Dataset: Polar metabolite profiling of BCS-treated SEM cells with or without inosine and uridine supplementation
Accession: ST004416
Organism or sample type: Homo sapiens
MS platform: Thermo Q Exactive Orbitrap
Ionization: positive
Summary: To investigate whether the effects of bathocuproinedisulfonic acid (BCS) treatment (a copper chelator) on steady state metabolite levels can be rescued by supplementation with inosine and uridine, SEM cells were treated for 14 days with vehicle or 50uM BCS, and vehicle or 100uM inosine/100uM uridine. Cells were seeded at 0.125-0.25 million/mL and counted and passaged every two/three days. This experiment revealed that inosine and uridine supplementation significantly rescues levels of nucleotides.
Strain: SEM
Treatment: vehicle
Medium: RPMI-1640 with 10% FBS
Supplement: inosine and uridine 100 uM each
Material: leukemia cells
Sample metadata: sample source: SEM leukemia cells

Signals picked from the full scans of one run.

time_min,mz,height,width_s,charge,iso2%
8.07,171.076,9.8e6,25,1,-
8.07,148.073,2.6e6,22,-,-
8.09,130.050,3.8e8,25,1,1
8.09,84.044,1.9e7,8,-,-
8.09,148.060,7.3e6,6,-,-
8.09,101.071,6.2e6,18,-,-
8.11,110.027,3.9e6,8,-,-
8.11,147.082,2.1e6,22,-,-
8.11,131.047,1.5e6,24,-,-
8.13,126.022,4.7e7,16,1,5
8.13,84.044,2.0e7,11,-,-
8.13,251.036,1.9e6,14,-,-
8.15,149.081,2.4e6,22,1,-
8.15,130.010,1.8e6,9,-,-
8.15,144.982,1.8e6,26,-,-
8.17,148.004,1.2e6,24,-,-
8.19,147.123,1.4e6,8,-,-
8.19,266.087,1.0e6,17,-,-
8.21,130.089,1.7e6,14,-,-
8.23,129.018,3.5e6,17,1,-
8.23,394.078,9.8e5,21,-,-
8.25,333.086,2.1e7,22,1,-
8.25,537.042,1.0e6,18,1,20
8.26,336.089,3.9e6,21,1,6
8.26,95.013,2.6e6,10,-,-
8.26,130.011,1.4e6,11,-,-
8.26,147.029,1.2e6,9,-,-
8.26,377.087,1.0e6,23,-,-
8.28,378.083,4.1e6,22,-,-
8.28,194.066,3.1e6,19,1,-
8.30,177.039,2.7e7,18,1,-
8.30,361.056,1.1e7,21,1,3
8.30,141.018,6.2e6,17,1,-
8.30,382.042,2.0e6,17,-,-
8.30,276.071,1.7e6,16,1,-
8.30,210.061,1.5e6,21,-,-
8.30,276.998,1.1e6,14,-,-
8.30,190.071,1.0e6,10,-,-
8.30,293.097,1.0e6,22,-,-
8.32,233.077,8.2e6,16,1,-
8.32,199.021,4.2e6,16,1,-
8.32,87.055,3.6e6,8,-,-
8.32,360.060,3.0e6,19,-,-
8.32,120.065,2.5e6,8,-,-
8.32,191.066,2.1e6,17,-,-
8.32,368.082,1.6e6,18,1,-
8.32,232.042,1.5e6,19,-,-
8.32,255.016,1.1e6,16,-,-
8.34,383.038,7.9e6,17,1,4
8.34,347.071,2.6e6,13,-,-
8.34,237.006,9.9e5,16,-,-
8.36,263.087,4.7e6,9,1,-
8.36,257.076,1.7e6,14,-,-
8.36,329.061,1.1e6,13,-,-
8.38,104.071,2.6e6,17,-,-
8.38,294.081,1.4e6,17,-,-
8.38,393.102,1.0e6,19,1,-
8.40,133.061,5.4e7,13,1,1
8.40,87.055,4.2e6,8,1,-
8.40,116.034,2.5e6,10,-,-
8.42,98.984,1.5e6,10,-,-
8.42,156.042,1.0e6,11,-,-
8.42,375.040,9.8e5,30,-,-
8.44,185.071,2.4e6,7,-,-
8.44,508.110,1.5e6,13,-,-
8.44,130.056,1.5e6,39,-,-
8.44,86.096,1.2e6,7,-,-
8.46,184.073,8.1e8,23,1,1
8.46,102.055,2.7e7,6,1,-
8.46,125.000,4.2e6,17,-,-
8.49,131.034,2.4e6,14,-,-
8.51,148.060,5.5e8,13,1,1
8.51,84.044,3.9e7,9,1,-
8.51,367.139,3.8e7,9,1,2
8.51,149.064,3.2e7,13,1,1
8.51,131.053,1.5e7,16,-,-
8.51,154.074,9.2e6,13,-,-
8.51,184.080,5.4e6,13,-,-
8.51,206.055,5.4e6,14,1,-
8.51,185.071,3.2e6,7,-,-
8.51,136.064,2.7e6,9,-,-
8.51,86.096,1.1e6,18,-,-
8.53,130.046,1.3e6,17,-,-
8.55,148.012,1.5e6,9,-,-
8.57,184.066,4.9e6,19,-,-
8.57,106.050,3.8e6,3,-,-
8.57,184.140,2.8e6,14,-,-
8.57,184.005,2.3e6,10,-,-
8.57,184.084,2.0e6,24,-,-
8.57,148.108,1.9e6,11,-,-
8.57,148.011,1.3e6,8,-,-
8.59,216.063,3.9e6,13,1,-
8.61,76.039,2.0e6,14,-,-
8.61,136.064,1.3e6,5,-,-
8.63,185.071,2.0e6,14,-,-
8.65,106.050,6.5e6,8,-,-
8.65,688.134,3.9e6,16,-,-
8.65,691.137,1.0e6,16,1,-
8.67,124.087,1.7e6,150,-,-
8.67,184.137,1.0e6,5,-,-
8.68,399.144,5.1e6,24,1,5
8.68,118.086,3.9e6,23,-,-
8.68,134.045,3.1e6,6,-,-
8.70,110.057,1.5e6,15,-,-
8.70,689.136,1.1e6,14,1,-
8.72,527.052,1.9e6,21,-,-
8.74,505.069,8.1e7,16,1,8
8.74,508.073,1.7e7,16,1,8
8.74,176.103,3.0e6,16,1,-
8.74,162.076,2.8e6,24,-,-
8.74,159.076,2.8e6,14,-,-
8.76,263.087,6.4e6,16,1,2
8.76,306.075,2.8e6,15,1,-
8.76,88.039,1.2e6,22,-,-
8.80,139.055,1.6e6,9,-,-
8.82,134.045,4.8e6,16,-,-
8.82,98.984,1.1e6,17,-,-
8.84,410.073,1.7e6,26,1,-
8.84,173.021,1.6e6,13,-,-
8.86,133.061,4.9e6,26,-,-
8.86,419.081,1.9e6,18,1,-
8.88,321.092,1.1e6,20,1,-
8.90,250.092,2.4e6,18,1,-
8.90,459.074,1.1e6,14,1,-
8.90,437.092,1.0e6,35,-,-
8.99,262.050,7.2e6,38,-,-
9.01,184.066,1.6e6,14,-,-
9.01,245.113,1.3e6,17,1,-
9.01,138.055,1.1e6,6,-,-
9.09,428.036,3.9e6,28,1,3
9.11,608.089,1.1e7,16,1,5
9.11,269.099,1.1e6,223,-,-
9.15,138.055,2.7e6,8,1,-
9.15,630.070,1.5e6,18,1,-
9.16,204.087,6.5e6,16,1,-
9.18,144.066,1.1e6,18,-,-
9.20,122.096,1.2e6,14,-,-
9.22,125.000,1.2e6,23,-,-
9.24,166.071,4.0e7,18,1,1
9.24,84.044,2.4e6,7,-,-
9.24,124.087,1.6e6,286,-,-
9.26,184.067,1.2e6,20,-,-
9.28,120.066,2.4e6,30,1,-
9.28,360.113,2.3e6,24,1,-
9.28,338.341,2.1e6,237,-,-
9.28,184.065,1.6e6,30,-,-
9.28,231.097,1.6e6,15,1,-
9.28,184.008,9.9e5,7,-,-
9.30,224.076,1.2e6,28,-,-
9.32,293.097,1.9e7,17,1,-
9.32,131.034,9.9e5,21,-,-
9.34,210.061,1.1e7,18,1,2
9.34,130.159,2.2e6,175,-,-
9.34,275.087,2.0e6,21,1,-
9.34,122.096,1.1e6,144,-,-
9.36,192.050,9.8e6,18,1,-
9.36,233.027,6.8e6,16,1,-
9.36,174.040,3.1e6,25,1,-
9.38,365.068,3.4e6,25,-,-
9.38,226.180,1.5e6,257,1,-
9.38,232.081,9.8e5,21,-,-
9.40,248.076,1.7e6,13,1,-
9.40,249.045,1.5e6,15,-,-
9.45,337.087,2.0e6,14,1,-
9.45,363.053,1.2e6,35,-,-
9.47,231.011,6.2e6,14,-,-
9.53,263.123,3.0e6,16,1,-
9.55,230.066,1.4e6,51,1,-
9.70,104.107,1.2e6,31,1,-
9.72,164.128,1.4e6,70,-,-
9.82,203.053,1.5e6,13,-,-
9.96,347.058,2.0e6,27,1,-
10.03,165.087,2.6e6,5,-,-
10.03,321.092,1.4e6,5,-,-
10.03,231.097,1.4e6,6,-,-
10.03,257.077,1.1e6,5,-,-
10.03,239.066,1.0e6,5,-,-
10.05,342.103,2.3e6,15,1,-
10.09,442.063,1.7e6,15,-,-
10.09,136.062,1.2e6,6,-,-
10.11,226.056,7.8e6,23,-,-
10.11,231.011,7.4e6,20,1,2
10.11,405.009,4.6e6,16,1,3
10.13,584.089,2.8e6,15,1,6
10.15,210.061,2.4e6,16,-,-
10.15,422.036,1.5e6,19,1,-
10.21,737.994,3.6e6,16,1,17
10.23,291.130,1.1e6,13,1,-
10.25,136.062,2.7e6,22,1,-
10.27,570.999,2.6e6,21,1,16
10.29,508.003,1.9e7,20,1,3
10.29,529.972,5.6e6,19,1,18
10.29,165.087,5.3e6,5,-,-
10.29,278.087,2.6e6,5,-,-
10.29,321.092,2.2e6,5,-,-
10.29,257.077,2.2e6,5,-,-
10.29,365.082,2.1e6,44,1,-
10.29,231.097,2.0e6,6,-,-
10.29,239.066,1.9e6,5,-,-
10.29,319.077,1.9e6,5,-,-
10.29,232.081,1.7e6,5,-,-
10.29,296.097,1.3e6,5,-,-
10.29,303.082,1.1e6,5,-,-
10.29,322.076,1.1e6,5,-,-
10.29,275.087,1.1e6,5,-,-
10.30,212.095,1.0e7,210,-,-
10.30,382.078,2.9e6,23,1,5
10.56,277.103,2.2e6,13,1,-
10.60,305.098,5.0e6,14,1,2
10.60,327.079,2.3e6,15,1,-
10.60,242.642,1.3e6,20,1,-
10.69,130.050,1.3e7,5,1,-
10.69,147.076,9.4e6,5,-,-
10.69,148.060,6.8e6,19,-,-
10.69,278.087,1.5e6,5,-,-
10.69,258.110,9.7e5,5,-,-
10.79,130.050,2.5e7,5,1,-
10.79,147.076,1.2e7,5,1,-
10.79,166.071,4.3e6,5,-,-
10.79,165.088,3.9e6,35,-,-
10.79,278.086,3.5e6,5,-,-
10.79,289.055,2.8e6,5,-,-
10.79,84.044,1.9e6,5,-,-
10.79,232.081,1.8e6,5,-,-
10.79,505.069,1.5e6,5,-,-
10.79,324.092,1.4e6,5,-,-
10.79,258.110,1.4e6,5,-,-
10.79,321.092,1.3e6,5,-,-
10.79,132.065,1.2e6,5,-,-
10.79,333.043,1.2e6,5,1,-
10.79,260.076,1.1e6,5,-,-
10.79,149.064,1.0e6,5,-,-
10.91,147.076,6.4e6,5,-,-
11.01,247.056,1.3e6,15,1,-
11.03,366.066,1.2e6,19,1,-
11.05,262.050,2.5e6,88,1,-
11.10,322.076,1.4e6,17,1,-
11.22,428.084,2.1e6,19,1,4
11.28,201.040,1.7e6,17,1,-
11.40,502.003,4.1e6,18,1,4
11.42,484.976,6.0e6,18,1,3
11.42,506.944,2.3e6,18,1,15
11.42,547.972,2.0e6,17,1,14
11.42,384.077,1.3e6,17,1,4
11.42,307.077,1.2e6,14,1,-
11.77,483.992,2.6e6,22,1,3
11.77,361.039,1.4e6,20,1,-
11.77,400.089,1.1e6,17,1,-
11.77,266.050,1.0e6,15,1,-
11.95,402.087,1.1e6,15,1,4
11.99,165.088,3.0e6,5,-,-
12.19,165.088,3.5e6,12,-,-
12.35,133.097,1.4e6,24,1,-
12.49,165.088,4.1e6,30,-,-
12.73,366.066,1.6e6,18,1,3
13.11,322.076,1.2e7,13,1,2
13.11,344.058,1.2e7,13,1,3
13.11,360.032,1.9e6,13,-,-
13.11,665.128,1.8e6,11,1,7
13.11,171.149,1.4e6,47,-,-
13.11,304.066,1.3e6,13,1,-
13.39,165.088,4.6e6,42,-,-
13.39,155.127,4.1e6,10,-,-
13.43,156.077,4.1e6,123,-,-
13.43,137.104,2.4e6,14,-,-
13.43,147.113,1.4e6,16,-,-
13.43,130.086,1.3e6,23,1,-
13.53,155.127,3.5e6,7,-,-
13.69,165.088,4.2e6,72,-,-
13.89,171.149,1.5e6,38,-,-
14.01,175.119,8.0e7,31,1,-
14.01,185.127,2.4e7,30,-,-
14.01,176.116,1.1e6,31,1,-
14.05,184.124,9.8e5,30,-,-
14.21,171.149,1.5e6,10,-,-
15.25,165.088,2.9e6,12,-,-
16.41,171.149,1.4e6,75,-,-
16.55,171.149,1.4e6,7,-,-
16.61,165.088,2.4e6,24,-,-
16.67,171.149,1.4e6,6,-,-
16.98,165.087,3.3e6,39,1,-
17.02,171.149,1.3e6,12,-,-
17.28,171.149,1.3e6,13,-,-
